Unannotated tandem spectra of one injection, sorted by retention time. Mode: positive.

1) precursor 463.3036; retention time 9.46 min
103.038 <55>; 118.861 <50>; 133.068 <56>; 147.121 <50>; 157.051 <100>; 163.017 <49>; 179.098 <38>; 181.050 <47>; 183.051 <65>; 184.080 <54>; 193.173 <41>; 214.176 <59>; 219.171 <44>; 220.114 <52>; 221.041 <47>; 242.259 <49>; 243.089 <37>; 249.029 <53>; 270.244 <44>; 295.110 <72>; 296.135 <37>; 305.266 <52>; 315.983 <37>; 350.048 <45>; 351.176 <300>; 375.313 <50>; 392.248 <42>; 398.263 <39>; 407.263 <52>; 415.346 <37>; 433.296 <57>; 443.907 <35>; 449.322 <41>; 460.327 <60>; 460.984 <36>; 463.303 <999>

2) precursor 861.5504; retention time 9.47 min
99.081 <195>; 115.073 <160>; 167.065 <173>; 229.155 <179>; 259.167 <234>; 259.232 <217>; 274.120 <179>; 283.994 <223>; 286.083 <173>; 305.985 <308>; 322.011 <228>; 335.971 <160>; 341.234 <182>; 415.176 <941>; 416.180 <204>; 471.238 <999>; 472.240 <352>; 527.052 <173>; 527.303 <719>; 528.309 <371>; 530.307 <223>; 553.114 <171>; 563.232 <457>; 577.567 <187>; 581.236 <369>; 603.530 <267>; 619.285 <220>; 637.306 <250>; 638.316 <168>; 675.538 <162>; 693.364 <193>; 731.408 <182>; 732.422 <171>; 766.527 <165>; 799.516 <212>; 804.548 <160>

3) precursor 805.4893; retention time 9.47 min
121.100 <64>; 124.999 <77>; 126.092 <71>; 151.065 <53>; 179.982 <54>; 184.073 <999>; 185.076 <131>; 247.250 <80>; 262.835 <60>; 280.213 <55>; 309.130 <62>; 311.115 <53>; 358.263 <53>; 415.175 <213>; 416.177 <89>; 448.202 <60>; 471.241 <84>; 495.410 <58>; 527.300 <83>; 528.306 <79>; 563.367 <59>; 564.233 <71>; 619.293 <56>; 621.377 <53>; 625.517 <56>; 662.627 <61>; 682.430 <55>; 689.661 <60>; 724.388 <59>; 731.405 <67>; 749.528 <71>; 750.525 <67>; 772.493 <66>; 784.629 <75>; 801.557 <60>; 802.691 <62>

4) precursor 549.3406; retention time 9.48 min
106.064 <131>; 120.920 <144>; 138.062 <137>; 139.074 <227>; 157.125 <123>; 161.060 <239>; 165.056 <323>; 165.096 <154>; 167.068 <285>; 168.055 <133>; 179.069 <194>; 183.065 <248>; 184.072 <185>; 185.087 <194>; 189.058 <200>; 193.154 <142>; 199.151 <133>; 207.064 <156>; 211.087 <131>; 221.112 <131>; 225.074 <375>; 227.090 <135>; 264.266 <853>; 281.142 <144>; 377.195 <410>; 378.194 <198>; 411.383 <250>; 433.260 <148>; 434.249 <356>; 437.217 <370>; 439.228 <241>; 489.317 <410>; 491.325 <152>; 546.377 <358>; 547.382 <356>; 549.340 <999>

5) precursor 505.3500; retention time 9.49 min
94.015 <311>; 102.098 <550>; 141.086 <365>; 151.141 <239>; 220.126 <353>; 243.092 <347>; 245.151 <359>; 256.265 <580>; 257.261 <299>; 284.298 <377>; 285.206 <341>; 293.048 <275>; 298.308 <257>; 326.345 <275>; 357.271 <287>; 374.202 <323>; 391.219 <275>; 392.213 <233>; 393.224 <616>; 394.229 <365>; 396.805 <287>; 399.232 <293>; 404.168 <323>; 410.330 <239>; 419.509 <281>; 445.312 <251>; 455.436 <389>; 457.283 <508>; 464.277 <263>; 464.474 <245>; 483.283 <263>; 489.486 <275>; 503.284 <658>; 503.354 <329>; 503.410 <287>; 505.348 <999>

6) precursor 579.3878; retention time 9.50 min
147.041 <94>; 238.115 <85>; 241.251 <94>; 243.086 <78>; 252.125 <97>; 272.146 <88>; 280.260 <75>; 282.203 <90>; 284.287 <86>; 292.154 <131>; 319.217 <83>; 321.138 <77>; 330.239 <77>; 332.301 <66>; 340.101 <66>; 355.132 <91>; 405.240 <104>; 406.405 <96>; 434.170 <72>; 447.302 <80>; 447.390 <86>; 465.248 <67>; 466.253 <72>; 476.004 <112>; 491.348 <88>; 507.370 <67>; 511.049 <72>; 539.331 <187>; 545.419 <74>; 565.285 <99>; 577.262 <126>; 577.321 <74>; 577.373 <642>; 577.453 <145>; 577.572 <74>; 579.384 <999>

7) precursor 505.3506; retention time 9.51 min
79.064 <261>; 89.061 <183>; 111.116 <208>; 193.959 <211>; 196.105 <193>; 200.201 <172>; 202.110 <161>; 208.134 <190>; 217.204 <186>; 223.094 <215>; 243.173 <175>; 256.262 <508>; 270.315 <175>; 279.083 <168>; 279.239 <179>; 281.100 <326>; 284.294 <204>; 284.319 <233>; 285.290 <193>; 297.283 <236>; 331.211 <186>; 374.313 <276>; 391.208 <405>; 392.252 <244>; 393.226 <440>; 405.476 <301>; 413.274 <197>; 414.949 <236>; 419.346 <172>; 431.279 <200>; 457.317 <229>; 465.370 <211>; 503.276 <680>; 503.335 <562>; 503.391 <222>; 505.349 <999>

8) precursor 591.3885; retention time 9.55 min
97.101 <144>; 184.069 <123>; 202.101 <113>; 213.104 <158>; 227.126 <107>; 233.078 <119>; 239.098 <148>; 245.151 <109>; 245.958 <117>; 285.260 <119>; 286.120 <140>; 286.308 <111>; 290.206 <185>; 309.329 <119>; 310.310 <336>; 327.339 <107>; 335.213 <113>; 341.355 <131>; 348.172 <125>; 349.119 <160>; 352.320 <111>; 366.150 <111>; 367.132 <176>; 379.279 <125>; 478.278 <213>; 479.258 <222>; 499.294 <117>; 503.406 <115>; 531.358 <140>; 553.344 <113>; 563.579 <123>; 578.375 <113>; 586.261 <121>; 588.548 <131>; 589.368 <121>; 591.390 <999>

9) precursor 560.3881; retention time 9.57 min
87.047 <94>; 101.060 <105>; 105.057 <154>; 151.074 <226>; 161.056 <137>; 172.177 <88>; 179.071 <399>; 180.075 <163>; 195.065 <95>; 197.083 <593>; 199.091 <89>; 208.133 <84>; 215.096 <160>; 236.128 <125>; 257.139 <111>; 274.094 <104>; 276.128 <87>; 279.086 <84>; 302.146 <87>; 347.136 <135>; 390.195 <105>; 403.200 <260>; 403.264 <99>; 404.202 <114>; 415.329 <88>; 438.683 <111>; 446.255 <209>; 448.261 <450>; 448.437 <95>; 451.226 <218>; 459.261 <235>; 474.283 <85>; 503.334 <159>; 515.330 <236>; 558.379 <138>; 560.391 <999>

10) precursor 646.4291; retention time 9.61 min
131.084 <64>; 205.085 <69>; 207.134 <81>; 216.097 <96>; 216.141 <67>; 223.096 <124>; 234.151 <212>; 241.107 <71>; 256.136 <174>; 262.141 <66>; 264.271 <60>; 274.143 <70>; 278.158 <79>; 280.156 <203>; 292.152 <65>; 300.161 <66>; 302.136 <68>; 320.149 <323>; 321.148 <69>; 322.161 <75>; 330.203 <73>; 376.208 <66>; 422.298 <57>; 423.198 <59>; 472.266 <95>; 474.279 <177>; 477.249 <57>; 532.287 <68>; 534.308 <118>; 584.391 <227>; 585.400 <109>; 586.408 <308>; 587.409 <82>; 589.379 <101>; 644.415 <900>; 646.430 <999>

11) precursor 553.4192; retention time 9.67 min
81.074 <108>; 107.047 <92>; 121.063 <162>; 123.043 <95>; 133.085 <96>; 134.092 <85>; 151.113 <86>; 162.061 <85>; 163.112 <140>; 177.132 <92>; 181.119 <125>; 190.124 <330>; 191.123 <195>; 204.135 <245>; 207.131 <84>; 208.133 <322>; 217.104 <93>; 219.103 <88>; 234.112 <445>; 236.128 <999>; 252.121 <141>; 252.278 <90>; 253.125 <129>; 254.140 <436>; 264.268 <459>; 265.278 <144>; 276.122 <144>; 282.274 <115>; 283.285 <86>; 353.399 <93>; 441.270 <115>; 509.566 <85>; 518.390 <89>; 550.629 <238>; 551.317 <96>; 551.629 <210>

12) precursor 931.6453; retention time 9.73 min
65.962 <45>; 137.066 <45>; 171.068 <81>; 175.132 <38>; 184.077 <65>; 200.122 <47>; 210.123 <38>; 219.203 <46>; 230.131 <38>; 250.040 <38>; 253.060 <38>; 259.161 <39>; 268.007 <42>; 294.178 <45>; 322.018 <51>; 432.390 <47>; 472.407 <40>; 477.321 <999>; 477.421 <40>; 478.319 <243>; 479.321 <178>; 479.479 <45>; 487.413 <39>; 496.353 <52>; 639.427 <165>; 640.419 <61>; 659.474 <39>; 761.583 <52>; 762.586 <55>; 763.520 <50>; 768.537 <40>; 769.270 <54>; 887.428 <41>; 891.174 <41>; 927.583 <70>; 929.562 <88>

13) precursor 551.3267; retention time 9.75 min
120.093 <79>; 151.114 <74>; 153.053 <75>; 162.097 <75>; 163.129 <77>; 181.123 <105>; 190.129 <162>; 194.045 <78>; 204.144 <74>; 206.118 <73>; 209.133 <80>; 213.255 <77>; 234.113 <189>; 235.106 <70>; 236.129 <399>; 236.159 <77>; 237.135 <69>; 243.120 <83>; 245.164 <196>; 252.120 <115>; 263.169 <147>; 264.270 <262>; 265.271 <125>; 284.217 <78>; 307.120 <77>; 311.161 <78>; 384.204 <74>; 391.281 <259>; 413.271 <90>; 433.930 <74>; 443.288 <82>; 449.226 <88>; 508.539 <91>; 535.577 <82>; 549.372 <104>; 551.326 <999>

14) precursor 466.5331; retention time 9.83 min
83.085 <49>; 85.031 <74>; 85.101 <54>; 109.103 <57>; 123.120 <55>; 130.162 <51>; 133.092 <53>; 136.113 <57>; 147.079 <53>; 155.103 <67>; 164.102 <59>; 164.982 <52>; 176.104 <75>; 179.042 <63>; 180.006 <47>; 194.119 <53>; 200.113 <65>; 205.079 <60>; 210.114 <55>; 214.254 <54>; 222.108 <45>; 228.154 <55>; 228.995 <61>; 242.277 <81>; 263.060 <49>; 326.323 <74>; 331.142 <57>; 339.177 <48>; 349.178 <66>; 364.968 <51>; 376.168 <51>; 408.378 <67>; 424.295 <52>; 427.261 <105>; 431.266 <44>; 466.534 <999>

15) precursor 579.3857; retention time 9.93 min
109.101 <90>; 115.985 <105>; 118.086 <92>; 137.094 <105>; 147.079 <158>; 149.058 <110>; 150.067 <139>; 175.148 <101>; 179.071 <125>; 207.179 <125>; 221.090 <154>; 223.135 <92>; 231.209 <119>; 239.236 <110>; 242.291 <176>; 248.100 <99>; 278.103 <110>; 281.168 <119>; 284.182 <92>; 308.263 <93>; 309.087 <106>; 335.016 <101>; 338.346 <126>; 356.132 <105>; 390.254 <101>; 391.179 <119>; 447.267 <92>; 465.242 <205>; 467.257 <181>; 468.297 <97>; 495.502 <114>; 496.428 <106>; 522.325 <112>; 534.465 <114>; 577.375 <158>; 579.385 <999>

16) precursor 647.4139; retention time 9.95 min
97.071 <170>; 112.048 <151>; 157.121 <135>; 181.128 <135>; 185.093 <167>; 193.119 <135>; 207.105 <147>; 226.072 <149>; 235.133 <268>; 245.085 <163>; 253.129 <137>; 263.130 <277>; 264.216 <133>; 264.268 <722>; 265.269 <309>; 280.259 <144>; 281.137 <408>; 282.279 <167>; 285.255 <140>; 297.087 <154>; 299.148 <179>; 323.182 <154>; 336.207 <202>; 380.204 <204>; 418.251 <199>; 426.265 <149>; 475.265 <250>; 492.330 <156>; 494.331 <144>; 514.469 <135>; 535.290 <172>; 539.335 <211>; 587.381 <263>; 588.411 <163>; 645.487 <190>; 647.412 <999>

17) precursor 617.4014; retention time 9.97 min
87.041 <81>; 97.103 <81>; 100.073 <121>; 109.099 <83>; 149.099 <93>; 193.126 <113>; 206.088 <98>; 247.237 <103>; 249.257 <91>; 254.101 <88>; 264.277 <138>; 301.116 <91>; 303.237 <108>; 305.037 <88>; 310.922 <84>; 319.074 <81>; 322.207 <96>; 331.131 <83>; 337.225 <83>; 342.307 <83>; 349.769 <94>; 391.276 <103>; 475.980 <88>; 482.404 <84>; 501.316 <86>; 505.277 <318>; 506.279 <197>; 506.314 <96>; 539.994 <84>; 549.035 <99>; 555.458 <88>; 572.428 <89>; 594.902 <91>; 615.475 <212>; 615.579 <150>; 617.401 <999>

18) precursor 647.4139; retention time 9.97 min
97.066 <112>; 99.048 <123>; 113.139 <125>; 132.110 <125>; 166.102 <166>; 175.111 <147>; 189.130 <112>; 189.869 <145>; 201.091 <112>; 217.130 <129>; 218.126 <118>; 235.130 <474>; 260.132 <114>; 261.152 <127>; 262.251 <129>; 263.130 <592>; 264.267 <999>; 281.137 <131>; 282.278 <168>; 283.282 <123>; 361.313 <141>; 382.242 <123>; 475.264 <212>; 486.140 <114>; 538.332 <276>; 538.379 <131>; 539.344 <112>; 562.333 <114>; 578.542 <123>; 587.388 <160>; 587.469 <112>; 588.400 <116>; 615.459 <125>; 645.498 <276>; 645.574 <164>; 647.417 <675>

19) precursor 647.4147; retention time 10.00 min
99.081 <140>; 111.116 <127>; 113.063 <151>; 119.960 <125>; 135.120 <136>; 149.131 <160>; 157.124 <138>; 181.066 <125>; 184.098 <134>; 235.140 <228>; 237.136 <140>; 252.267 <296>; 262.257 <206>; 263.129 <250>; 264.267 <999>; 265.269 <147>; 271.287 <123>; 281.141 <147>; 285.239 <202>; 301.150 <119>; 303.182 <162>; 310.301 <136>; 314.256 <121>; 327.228 <127>; 351.253 <127>; 353.229 <145>; 381.313 <143>; 382.226 <138>; 382.261 <130>; 391.248 <235>; 428.290 <121>; 429.278 <154>; 515.334 <121>; 537.323 <127>; 595.459 <136>; 645.487 <551>

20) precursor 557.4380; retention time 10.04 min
133.088 <69>; 134.085 <62>; 177.098 <80>; 193.126 <92>; 199.131 <96>; 203.103 <107>; 231.143 <63>; 237.110 <99>; 251.043 <79>; 282.233 <77>; 284.247 <110>; 286.191 <101>; 295.144 <69>; 300.123 <68>; 327.089 <65>; 328.204 <101>; 345.208 <71>; 389.195 <79>; 401.218 <71>; 401.280 <73>; 402.296 <71>; 419.228 <73>; 431.878 <68>; 454.198 <82>; 457.211 <62>; 475.289 <92>; 485.510 <79>; 495.393 <90>; 513.379 <69>; 519.395 <79>; 525.579 <109>; 547.305 <74>; 554.377 <71>; 555.427 <90>; 555.574 <92>; 557.439 <999>

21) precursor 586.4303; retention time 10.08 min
97.030 <130>; 117.078 <165>; 124.086 <156>; 139.077 <151>; 147.041 <349>; 149.060 <160>; 149.131 <139>; 151.065 <151>; 153.063 <135>; 156.065 <272>; 157.843 <188>; 163.076 <262>; 173.071 <149>; 181.050 <639>; 181.082 <153>; 182.092 <151>; 199.167 <172>; 207.066 <246>; 209.079 <332>; 211.058 <202>; 212.061 <132>; 213.077 <999>; 214.074 <181>; 219.172 <132>; 225.077 <144>; 229.075 <163>; 235.063 <190>; 253.070 <483>; 263.122 <193>; 269.139 <197>; 284.300 <160>; 286.167 <135>; 296.183 <139>; 309.135 <277>; 310.140 <281>; 584.626 <214>

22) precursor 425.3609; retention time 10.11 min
141.164 <52>; 168.104 <43>; 168.995 <29>; 178.118 <32>; 213.165 <52>; 228.110 <37>; 240.924 <18>; 244.768 <26>; 254.279 <35>; 254.717 <20>; 269.748 <22>; 275.112 <29>; 297.142 <27>; 309.130 <33>; 345.234 <45>; 368.254 <39>; 369.670 <27>; 371.170 <47>; 408.134 <25>; 418.211 <32>; 420.234 <51>; 422.000 <23>; 422.155 <28>; 423.332 <34>; 423.426 <30>; 425.362 <999>

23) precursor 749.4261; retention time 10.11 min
81.066 <119>; 86.096 <126>; 113.135 <96>; 117.095 <112>; 177.116 <98>; 184.075 <999>; 200.122 <119>; 203.127 <126>; 242.293 <132>; 265.249 <194>; 306.316 <123>; 314.138 <109>; 317.295 <96>; 331.197 <103>; 334.171 <121>; 339.291 <137>; 378.146 <105>; 415.182 <331>; 416.185 <153>; 417.256 <109>; 448.282 <110>; 471.241 <192>; 527.305 <358>; 528.308 <271>; 546.538 <121>; 551.349 <98>; 605.554 <326>; 606.553 <244>; 607.559 <125>; 619.292 <107>; 686.483 <105>; 731.420 <100>; 745.498 <102>; 746.500 <153>; 746.521 <121>; 747.499 <183>

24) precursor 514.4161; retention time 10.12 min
114.127 <107>; 124.084 <117>; 131.087 <110>; 145.088 <159>; 148.121 <128>; 198.873 <112>; 206.171 <114>; 214.078 <140>; 221.153 <121>; 251.198 <103>; 255.244 <133>; 256.254 <142>; 256.299 <119>; 269.304 <105>; 283.257 <112>; 291.132 <105>; 308.809 <112>; 318.787 <100>; 326.284 <124>; 336.814 <117>; 367.034 <128>; 380.926 <110>; 397.795 <100>; 408.795 <114>; 413.072 <105>; 423.132 <140>; 425.060 <107>; 457.283 <117>; 469.297 <131>; 497.541 <110>; 511.384 <117>; 511.561 <133>; 512.429 <112>; 512.487 <117>; 512.569 <117>; 514.414 <999>

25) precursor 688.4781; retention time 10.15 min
177.092 <57>; 184.071 <57>; 187.077 <55>; 205.086 <188>; 206.090 <42>; 223.097 <43>; 224.986 <43>; 233.081 <109>; 251.091 <999>; 252.090 <129>; 269.100 <189>; 269.134 <66>; 270.106 <70>; 279.160 <83>; 287.316 <47>; 307.152 <145>; 308.151 <59>; 325.164 <322>; 326.167 <137>; 381.223 <53>; 407.167 <74>; 463.226 <41>; 464.220 <57>; 519.289 <133>; 549.490 <43>; 550.476 <55>; 575.350 <65>; 576.349 <49>; 579.315 <139>; 628.455 <46>; 629.462 <61>; 631.416 <237>; 632.423 <179>; 685.453 <42>; 686.457 <122>; 688.477 <605>

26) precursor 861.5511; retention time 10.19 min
147.137 <212>; 149.058 <219>; 157.124 <244>; 184.070 <417>; 265.986 <222>; 283.018 <215>; 285.108 <194>; 291.033 <258>; 294.144 <191>; 312.151 <215>; 319.078 <226>; 321.137 <304>; 332.195 <279>; 386.177 <194>; 415.178 <364>; 434.268 <251>; 450.308 <265>; 471.235 <438>; 483.365 <215>; 488.224 <194>; 527.307 <328>; 528.302 <187>; 563.227 <240>; 599.488 <191>; 603.543 <272>; 605.570 <194>; 621.332 <201>; 634.592 <191>; 691.437 <205>; 693.459 <244>; 733.333 <208>; 800.539 <268>; 802.551 <229>; 858.529 <191>; 858.712 <191>; 861.552 <999>

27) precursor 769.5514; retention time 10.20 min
95.087 <318>; 101.073 <486>; 130.984 <281>; 156.105 <300>; 159.079 <291>; 164.011 <513>; 184.072 <799>; 249.270 <295>; 264.271 <304>; 270.152 <759>; 271.258 <318>; 288.158 <663>; 306.124 <313>; 306.171 <522>; 316.152 <404>; 332.308 <291>; 334.164 <999>; 335.168 <427>; 339.329 <340>; 341.303 <572>; 345.854 <295>; 350.157 <395>; 352.183 <386>; 390.219 <309>; 408.239 <613>; 474.307 <291>; 604.531 <422>; 625.518 <540>; 626.523 <313>; 627.466 <286>; 627.536 <913>; 628.548 <790>; 629.557 <531>; 662.406 <340>; 712.480 <836>; 766.525 <359>

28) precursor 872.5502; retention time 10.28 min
133.090 <100>; 145.097 <97>; 184.074 <343>; 189.109 <97>; 201.158 <102>; 203.134 <104>; 225.074 <99>; 266.077 <92>; 273.213 <94>; 284.830 <100>; 286.312 <91>; 309.102 <94>; 322.015 <105>; 328.194 <84>; 345.182 <92>; 367.232 <115>; 372.179 <232>; 390.191 <128>; 411.278 <102>; 447.258 <118>; 502.327 <128>; 542.488 <91>; 681.612 <86>; 689.638 <168>; 742.497 <87>; 784.557 <139>; 791.573 <142>; 812.524 <272>; 812.578 <104>; 813.546 <97>; 814.567 <146>; 819.030 <108>; 854.477 <96>; 869.613 <108>; 870.529 <173>; 872.552 <999>

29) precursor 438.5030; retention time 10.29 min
97.099 <116>; 101.078 <138>; 109.118 <150>; 123.120 <154>; 131.032 <82>; 177.166 <110>; 179.095 <74>; 179.186 <94>; 186.214 <158>; 195.098 <100>; 213.110 <120>; 228.061 <126>; 229.237 <92>; 230.101 <54>; 242.249 <114>; 242.287 <72>; 243.017 <70>; 268.303 <104>; 271.982 <54>; 278.177 <112>; 285.119 <112>; 307.322 <88>; 326.255 <110>; 326.302 <78>; 340.372 <80>; 349.331 <64>; 359.302 <112>; 380.266 <132>; 396.345 <110>; 409.174 <54>; 433.929 <106>; 436.328 <156>; 436.392 <84>; 436.450 <108>; 436.762 <58>; 438.504 <999>

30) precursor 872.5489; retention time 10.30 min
131.039 <63>; 133.101 <72>; 178.171 <100>; 184.076 <131>; 220.190 <65>; 225.168 <66>; 233.172 <58>; 252.175 <62>; 265.990 <59>; 281.138 <58>; 292.299 <61>; 326.182 <78>; 352.283 <66>; 372.181 <143>; 373.185 <112>; 390.192 <150>; 408.222 <59>; 450.216 <71>; 506.269 <61>; 539.150 <62>; 564.372 <70>; 620.451 <75>; 682.474 <59>; 690.651 <69>; 732.565 <60>; 786.495 <72>; 787.265 <65>; 791.573 <58>; 792.593 <59>; 812.524 <164>; 813.574 <209>; 814.566 <59>; 858.161 <65>; 868.662 <60>; 870.578 <59>; 872.547 <999>

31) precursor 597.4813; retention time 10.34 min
113.132 <82>; 150.090 <112>; 161.059 <115>; 162.059 <68>; 163.111 <70>; 179.069 <94>; 189.060 <113>; 190.119 <74>; 192.137 <173>; 193.142 <128>; 197.081 <131>; 205.098 <79>; 207.065 <448>; 218.117 <112>; 225.077 <999>; 236.128 <215>; 243.083 <89>; 262.107 <150>; 264.122 <650>; 265.125 <168>; 281.138 <256>; 282.136 <103>; 296.275 <73>; 298.305 <67>; 310.328 <69>; 311.312 <180>; 337.199 <94>; 337.254 <72>; 363.169 <183>; 379.220 <70>; 417.238 <70>; 432.232 <68>; 488.293 <261>; 490.322 <99>; 501.208 <74>; 594.380 <115>

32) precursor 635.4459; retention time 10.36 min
117.916 <123>; 122.099 <98>; 123.081 <141>; 195.067 <114>; 203.151 <128>; 204.146 <102>; 250.259 <125>; 262.250 <150>; 264.268 <370>; 265.271 <235>; 268.303 <96>; 271.221 <105>; 282.279 <123>; 336.247 <125>; 363.174 <169>; 364.175 <137>; 366.230 <100>; 368.291 <119>; 413.205 <119>; 419.236 <324>; 497.273 <121>; 497.318 <98>; 503.289 <125>; 504.298 <105>; 505.299 <105>; 505.331 <157>; 521.306 <267>; 521.589 <107>; 523.007 <114>; 523.334 <207>; 524.331 <237>; 576.549 <155>; 586.380 <110>; 633.430 <625>; 633.599 <105>; 635.449 <999>

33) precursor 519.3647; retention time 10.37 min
88.073 <45>; 95.092 <39>; 96.081 <39>; 109.099 <43>; 119.052 <46>; 151.106 <50>; 189.160 <43>; 250.147 <70>; 251.049 <133>; 270.313 <103>; 270.333 <49>; 295.117 <73>; 295.171 <39>; 307.111 <321>; 308.114 <49>; 309.119 <41>; 315.251 <41>; 327.257 <43>; 338.345 <48>; 347.898 <40>; 352.182 <42>; 363.172 <341>; 364.172 <105>; 365.172 <73>; 405.303 <47>; 407.240 <307>; 408.242 <99>; 419.234 <84>; 420.249 <47>; 463.296 <49>; 504.530 <43>; 506.036 <46>; 516.359 <47>; 517.324 <68>; 517.357 <104>; 519.365 <999>

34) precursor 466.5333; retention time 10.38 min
80.945 <65>; 97.107 <72>; 109.101 <55>; 135.118 <50>; 137.096 <61>; 139.110 <81>; 140.004 <65>; 168.096 <51>; 171.117 <81>; 195.062 <52>; 203.066 <80>; 214.249 <48>; 242.241 <65>; 267.086 <51>; 267.278 <66>; 271.280 <81>; 277.160 <62>; 297.107 <72>; 322.336 <53>; 326.310 <82>; 350.252 <50>; 352.230 <55>; 352.324 <52>; 368.356 <60>; 374.324 <59>; 376.172 <65>; 393.347 <59>; 394.345 <51>; 403.053 <53>; 417.276 <55>; 423.360 <73>; 432.327 <54>; 448.816 <59>; 455.923 <57>; 459.678 <51>; 466.534 <999>

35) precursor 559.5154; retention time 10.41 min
97.101 <59>; 136.108 <68>; 140.046 <57>; 146.069 <78>; 166.079 <62>; 186.029 <82>; 195.003 <77>; 205.124 <93>; 245.076 <71>; 256.266 <74>; 282.282 <77>; 285.995 <87>; 288.245 <77>; 307.116 <62>; 308.291 <85>; 313.200 <68>; 363.168 <174>; 371.242 <63>; 375.667 <84>; 379.274 <68>; 426.404 <63>; 431.104 <79>; 437.367 <66>; 465.325 <59>; 465.424 <88>; 471.115 <69>; 495.352 <62>; 515.326 <206>; 518.031 <69>; 518.330 <63>; 533.317 <63>; 553.412 <74>; 554.460 <66>; 557.577 <125>; 557.662 <65>; 559.516 <999>

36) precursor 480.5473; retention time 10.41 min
167.033 <96>; 167.092 <68>; 200.879 <74>; 207.096 <73>; 221.061 <104>; 228.223 <93>; 230.128 <106>; 236.990 <84>; 242.289 <101>; 243.283 <94>; 254.249 <117>; 254.285 <104>; 255.284 <69>; 256.262 <71>; 258.283 <94>; 259.276 <88>; 266.158 <76>; 270.950 <104>; 282.325 <94>; 284.290 <84>; 299.307 <73>; 321.176 <84>; 329.179 <93>; 345.758 <78>; 364.357 <96>; 368.355 <83>; 389.806 <76>; 411.203 <107>; 415.349 <69>; 424.878 <74>; 429.402 <89>; 436.487 <74>; 437.367 <103>; 465.530 <79>; 478.417 <81>; 480.548 <999>

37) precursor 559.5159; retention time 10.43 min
115.148 <39>; 156.134 <54>; 190.157 <65>; 196.140 <45>; 201.096 <42>; 219.212 <49>; 227.128 <60>; 254.139 <50>; 257.270 <46>; 269.316 <69>; 273.032 <40>; 282.282 <41>; 316.990 <61>; 345.141 <46>; 363.172 <75>; 371.207 <67>; 381.045 <40>; 407.325 <62>; 419.239 <62>; 429.303 <58>; 439.870 <39>; 441.368 <45>; 457.286 <52>; 465.767 <46>; 470.563 <40>; 501.320 <41>; 513.328 <48>; 514.306 <52>; 515.315 <75>; 524.290 <41>; 540.299 <41>; 546.360 <46>; 552.412 <43>; 557.542 <48>; 559.519 <999>

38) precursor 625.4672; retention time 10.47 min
130.980 <132>; 135.040 <141>; 151.076 <155>; 163.075 <353>; 164.081 <150>; 171.021 <143>; 181.051 <660>; 181.082 <319>; 182.047 <164>; 191.071 <335>; 199.060 <143>; 207.065 <539>; 209.080 <375>; 210.085 <269>; 225.078 <187>; 235.062 <337>; 236.066 <143>; 252.273 <241>; 253.071 <999>; 254.071 <239>; 264.268 <341>; 265.263 <280>; 282.281 <273>; 283.286 <162>; 286.335 <139>; 327.186 <159>; 332.286 <148>; 337.298 <146>; 420.425 <134>; 443.338 <134>; 455.970 <146>; 568.313 <196>; 587.346 <139>; 599.401 <139>; 622.029 <585>; 623.041 <168>

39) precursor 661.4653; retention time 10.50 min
118.089 <97>; 149.058 <104>; 155.105 <96>; 185.155 <96>; 193.109 <110>; 195.089 <111>; 237.229 <101>; 255.157 <97>; 263.812 <91>; 265.270 <161>; 281.255 <118>; 283.258 <87>; 285.306 <108>; 292.292 <111>; 299.254 <96>; 311.263 <127>; 312.258 <103>; 351.257 <130>; 383.249 <113>; 384.246 <92>; 405.225 <416>; 465.274 <130>; 467.370 <154>; 483.417 <96>; 489.352 <400>; 489.418 <87>; 496.262 <121>; 501.316 <89>; 501.360 <116>; 523.461 <92>; 553.361 <96>; 598.850 <110>; 599.415 <96>; 614.591 <108>; 636.411 <99>; 661.462 <999>

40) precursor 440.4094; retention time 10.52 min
86.094 <108>; 87.102 <94>; 95.088 <81>; 105.069 <103>; 113.069 <70>; 115.073 <45>; 125.091 <114>; 132.103 <609>; 133.062 <94>; 133.106 <226>; 138.092 <92>; 164.148 <54>; 170.826 <74>; 214.249 <96>; 241.217 <107>; 243.159 <92>; 255.119 <56>; 263.163 <89>; 268.290 <54>; 281.802 <47>; 281.868 <105>; 282.276 <76>; 299.177 <74>; 309.168 <72>; 311.174 <99>; 334.129 <112>; 381.375 <72>; 383.256 <61>; 384.234 <80>; 399.247 <54>; 400.288 <56>; 435.263 <58>; 436.408 <150>; 437.680 <47>; 438.366 <105>; 438.501 <999>

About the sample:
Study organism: Homo sapiens
Mass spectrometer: maXis
Preparation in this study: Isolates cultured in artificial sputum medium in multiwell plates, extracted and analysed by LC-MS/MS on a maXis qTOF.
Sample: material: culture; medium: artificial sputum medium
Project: CF Strains ASM Media
Keywords: Cystic Fibrosis, isolates, pathogen
